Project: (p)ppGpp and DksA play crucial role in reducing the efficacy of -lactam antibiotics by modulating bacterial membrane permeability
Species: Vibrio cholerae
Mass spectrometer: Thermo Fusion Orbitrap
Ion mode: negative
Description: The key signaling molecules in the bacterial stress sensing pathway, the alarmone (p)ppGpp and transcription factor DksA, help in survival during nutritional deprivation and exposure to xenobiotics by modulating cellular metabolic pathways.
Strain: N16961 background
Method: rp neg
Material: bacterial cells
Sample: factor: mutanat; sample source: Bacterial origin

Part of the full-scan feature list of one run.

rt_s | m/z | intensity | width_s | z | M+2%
93 | 269.8452 | 9.1e3 | 55 | - | -
93 | 164.9474 | 9.0e3 | 80 | - | -
93 | 148.9389 | 7.5e3 | 76 | - | -
93 | 170.8332 | 7.4e3 | 65 | - | -
93 | 211.8308 | 5.7e3 | 11 | - | -
93 | 199.9414 | 5.5e3 | 11 | - | -
93 | 118.9324 | 5.4e3 | 16 | - | -
93 | 297.9795 | 5.0e3 | 11 | - | -
93 | 396.8913 | 4.4e3 | 35 | - | -
93 | 232.9148 | 4.2e3 | 35 | - | -
93 | 334.8803 | 4.2e3 | 14 | - | -
93 | 297.8274 | 4.1e3 | 9 | - | -
93 | 149.0242 | 4.0e3 | 51 | - | -
93 | 343.8937 | 3.9e3 | 16 | - | -
93 | 186.0407 | 3.3e3 | 9 | - | -
95 | 221.0667 | 3.0e4 | 12 | - | -
95 | 161.0454 | 2.1e4 | 12 | - | -
95 | 205.9359 | 1.9e4 | 65 | - | -
95 | 167.0210 | 1.8e4 | 11 | - | -
95 | 257.0435 | 1.7e4 | 9 | - | -
95 | 363.0350 | 1.5e4 | 23 | - | -
95 | 357.9244 | 1.4e4 | 12 | - | -
95 | 273.1207 | 1.2e4 | 16 | - | -
95 | 149.0454 | 1.1e4 | 11 | - | -
95 | 209.9491 | 1.0e4 | 41 | - | -
95 | 356.8307 | 1.0e4 | 57 | - | -
95 | 237.9304 | 9.9e3 | 74 | - | -
95 | 248.9786 | 9.7e3 | 9 | - | -
95 | 277.8769 | 9.3e3 | 71 | - | -
95 | 213.0017 | 8.5e3 | 14 | - | -
95 | 98.9557 | 7.9e3 | 173 | - | -
95 | 275.9975 | 7.8e3 | 11 | - | -
95 | 175.9686 | 6.8e3 | 57 | - | -
95 | 250.1329 | 6.7e3 | 12 | - | -
95 | 182.9193 | 5.6e3 | 42 | - | -
95 | 76.0119 | 5.3e3 | 60 | - | -
95 | 117.9357 | 5.0e3 | 46 | - | -
95 | 306.9271 | 4.9e3 | 9 | - | -
95 | 215.8868 | 4.0e3 | 16 | - | -
95 | 250.8876 | 3.8e3 | 16 | - | -
95 | 257.9192 | 3.8e3 | 21 | - | -
95 | 177.9130 | 3.0e3 | 25 | - | -
97 | 257.9137 | 3.1e4 | 62 | - | -
97 | 245.8949 | 2.7e4 | 16 | - | -
97 | 187.9418 | 2.2e4 | 76 | - | -
97 | 150.9828 | 1.6e4 | 71 | - | -
97 | 232.8587 | 1.5e4 | 57 | - | -
97 | 103.9200 | 1.1e4 | 74 | - | -
97 | 234.8558 | 9.2e3 | 74 | - | -
97 | 284.0626 | 6.9e3 | 9 | - | -
97 | 259.9339 | 5.7e3 | 48 | - | -
97 | 319.9839 | 5.1e3 | 7 | - | -
97 | 259.0406 | 5.0e3 | 9 | - | -
97 | 168.8362 | 4.8e3 | 27 | - | -
97 | 277.1519 | 4.7e3 | 12 | - | -
97 | 212.8847 | 4.6e3 | 21 | - | -
97 | 392.8684 | 4.2e3 | 37 | - | -
97 | 178.9489 | 4.0e3 | 32 | - | -
97 | 306.9194 | 3.9e3 | 16 | - | -
97 | 188.8613 | 3.8e3 | 39 | - | -
97 | 173.1182 | 3.6e3 | 11 | - | -
99 | 303.9137 | 3.3e4 | 71 | - | -
99 | 163.9413 | 2.1e4 | 73 | - | -
99 | 242.8876 | 1.3e4 | 74 | - | -
99 | 129.9362 | 1.1e4 | 37 | - | -
99 | 232.0828 | 7.7e3 | 14 | - | -
99 | 244.8847 | 6.8e3 | 14 | - | -
99 | 163.9287 | 6.3e3 | 62 | - | -
99 | 410.8126 | 5.3e3 | 28 | - | -
99 | 170.9439 | 4.3e3 | 34 | - | -
99 | 250.9210 | 4.2e3 | 30 | - | -
99 | 330.8994 | 4.1e3 | 18 | - | -
99 | 196.9219 | 4.0e3 | 32 | - | -
99 | 433.8368 | 4.0e3 | 28 | - | -
99 | 456.8791 | 3.4e3 | 11 | - | -
99 | 370.8864 | 3.2e3 | 12 | - | -
100 | 272.9581 | 1.1e4 | 18 | - | -
100 | 292.9090 | 1.1e4 | 55 | - | -
100 | 188.9331 | 7.6e3 | 69 | - | -
100 | 311.8520 | 6.6e3 | 65 | - | -
100 | 244.0658 | 6.5e3 | 12 | - | -
100 | 350.8585 | 6.1e3 | 57 | - | -
100 | 343.8674 | 5.4e3 | 69 | - | -
100 | 283.9134 | 5.0e3 | 35 | - | -
100 | 364.0824 | 4.1e3 | 14 | - | -
100 | 199.8902 | 3.1e3 | 21 | - | -
102 | 362.8755 | 1.1e4 | 80 | - | -
102 | 91.0116 | 1.0e4 | 71 | - | -
102 | 306.9378 | 7.8e3 | 37 | - | -
102 | 185.9939 | 5.9e3 | 9 | - | -
102 | 290.8742 | 5.7e3 | 9 | - | -
102 | 277.9677 | 5.6e3 | 7 | - | -
102 | 244.1021 | 4.5e3 | 11 | - | -
102 | 269.9066 | 4.1e3 | 42 | - | -
104 | 279.9538 | 1.9e4 | 9 | - | -
104 | 136.0281 | 1.8e4 | 9 | - | -
104 | 220.0088 | 1.4e4 | 9 | - | -
104 | 347.9413 | 1.4e4 | 9 | - | -
104 | 90.9925 | 1.3e4 | 42 | - | -
104 | 203.9366 | 1.3e4 | 62 | - | -
104 | 192.9898 | 1.1e4 | 9 | - | -
104 | 181.0366 | 1.1e4 | 9 | - | -
104 | 325.9593 | 1.1e4 | 7 | - | -
104 | 424.8183 | 1.0e4 | 37 | - | -
104 | 260.9774 | 1.0e4 | 9 | - | -
104 | 287.9964 | 9.0e3 | 9 | - | -
104 | 320.8645 | 8.1e3 | 69 | - | -
104 | 230.9559 | 7.8e3 | 46 | - | -
104 | 237.9078 | 6.9e3 | 44 | - | -
104 | 217.8501 | 6.5e3 | 42 | - | -
104 | 415.9288 | 5.7e3 | 7 | - | -
104 | 327.8594 | 5.6e3 | 37 | - | -
104 | 153.9124 | 3.2e3 | 18 | - | -
104 | 385.8678 | 3.2e3 | 18 | - | -
104 | 588.0754 | 3.0e3 | 16 | - | -
106 | 271.0063 | 2.9e4 | 11 | - | -
106 | 196.0227 | 2.8e4 | 12 | - | -
106 | 335.8911 | 1.9e4 | 41 | - | -
106 | 173.0091 | 1.4e4 | 21 | - | -
106 | 231.8714 | 1.3e4 | 74 | - | -
106 | 213.0130 | 1.3e4 | 11 | - | -
106 | 178.0734 | 1.3e4 | 12 | - | -
106 | 325.8624 | 1.3e4 | 65 | - | -
106 | 92.0252 | 1.0e4 | 11 | - | -
106 | 209.9354 | 5.9e3 | 62 | - | -
106 | 223.9630 | 5.7e3 | 64 | - | -
106 | 219.9313 | 5.2e3 | 62 | - | -
106 | 163.9134 | 4.8e3 | 39 | - | -
106 | 247.8849 | 4.5e3 | 25 | - | -
106 | 115.0147 | 4.4e3 | 25 | - | -
106 | 292.8702 | 4.2e3 | 37 | - | -
106 | 286.9084 | 4.2e3 | 48 | - | -
106 | 209.9269 | 3.3e3 | 21 | - | -
106 | 329.8386 | 3.2e3 | 30 | - | -
108 | 179.9362 | 3.0e4 | 57 | - | -
108 | 275.8799 | 2.9e4 | 73 | - | -
108 | 288.1203 | 1.9e4 | 12 | - | -
108 | 91.0142 | 1.4e4 | 28 | - | -
108 | 119.9074 | 9.3e3 | 50 | - | -
108 | 197.9632 | 7.8e3 | 44 | - | -
108 | 488.8288 | 6.3e3 | 25 | - | -
108 | 302.8989 | 6.2e3 | 41 | - | -
108 | 297.9007 | 5.6e3 | 37 | - | -
108 | 307.8959 | 5.4e3 | 46 | - | -
108 | 324.9428 | 4.9e3 | 12 | - | -
108 | 153.8998 | 4.6e3 | 46 | - | -
108 | 165.8943 | 4.5e3 | 19 | - | -
108 | 161.8756 | 4.4e3 | 12 | - | -
108 | 332.9768 | 4.3e3 | 7 | - | -
108 | 263.9555 | 4.2e3 | 21 | - | -
108 | 320.8864 | 4.1e3 | 37 | - | -
108 | 266.8509 | 4.0e3 | 35 | - | -
108 | 179.0349 | 3.3e3 | 27 | - | -
108 | 88.0120 | 2.8e3 | 11 | - | -
109 | 160.0614 | 3.4e4 | 11 | - | -
109 | 365.8839 | 7.1e3 | 48 | - | -
109 | 232.9351 | 5.0e3 | 69 | - | -
109 | 174.8871 | 4.6e3 | 35 | - | -
109 | 181.9471 | 3.6e3 | 18 | - | -
109 | 387.1147 | 3.4e3 | 19 | - | -
111 | 116.0352 | 3.0e4 | 145 | - | -
111 | 310.9312 | 8.2e3 | 41 | - | -
111 | 287.8712 | 6.3e3 | 9 | - | -
111 | 194.8556 | 5.1e3 | 19 | - | -
111 | 225.9267 | 4.8e3 | 18 | - | -
111 | 391.8879 | 4.7e3 | 34 | - | -
111 | 384.9356 | 4.5e3 | 30 | - | -
111 | 291.8836 | 3.3e3 | 19 | - | -
113 | 305.9318 | 2.4e4 | 9 | - | -
113 | 371.9012 | 2.3e4 | 46 | - | -
113 | 275.8453 | 1.6e4 | 9 | - | -
113 | 277.8424 | 1.4e4 | 9 | - | -
113 | 250.9787 | 1.1e4 | 11 | - | -
113 | 335.8566 | 1.1e4 | 9 | - | -
113 | 101.9408 | 8.5e3 | 73 | - | -
113 | 296.9148 | 7.9e3 | 9 | - | -
113 | 231.0987 | 7.3e3 | 12 | - | -
113 | 443.8655 | 7.2e3 | 35 | - | -
113 | 395.9014 | 6.7e3 | 7 | - | -
113 | 337.8539 | 6.1e3 | 9 | - | -
113 | 369.8441 | 5.1e3 | 18 | - | -
113 | 168.8361 | 4.6e3 | 23 | - | -
113 | 252.9969 | 4.3e3 | 7 | - | -
113 | 171.8312 | 4.1e3 | 12 | - | -
113 | 128.8779 | 3.0e3 | 30 | - | -
113 | 155.0712 | 3.0e3 | 23 | - | -
115 | 172.9622 | 2.1e4 | 11 | - | -
115 | 159.0298 | 1.7e4 | 16 | - | -
115 | 299.9193 | 1.5e4 | 74 | - | -
115 | 277.9368 | 1.4e4 | 9 | - | -
115 | 133.0505 | 1.2e4 | 12 | - | -
115 | 326.9036 | 9.9e3 | 42 | - | -
115 | 327.9138 | 9.7e3 | 9 | - | -
115 | 161.0090 | 8.8e3 | 9 | - | -
115 | 285.8741 | 7.5e3 | 9 | - | -
115 | 224.9088 | 5.9e3 | 44 | - | -
115 | 279.8394 | 5.9e3 | 9 | - | -
115 | 175.9594 | 5.8e3 | 35 | - | -
115 | 103.0035 | 4.8e3 | 53 | - | -
115 | 114.9897 | 4.7e3 | 14 | - | -
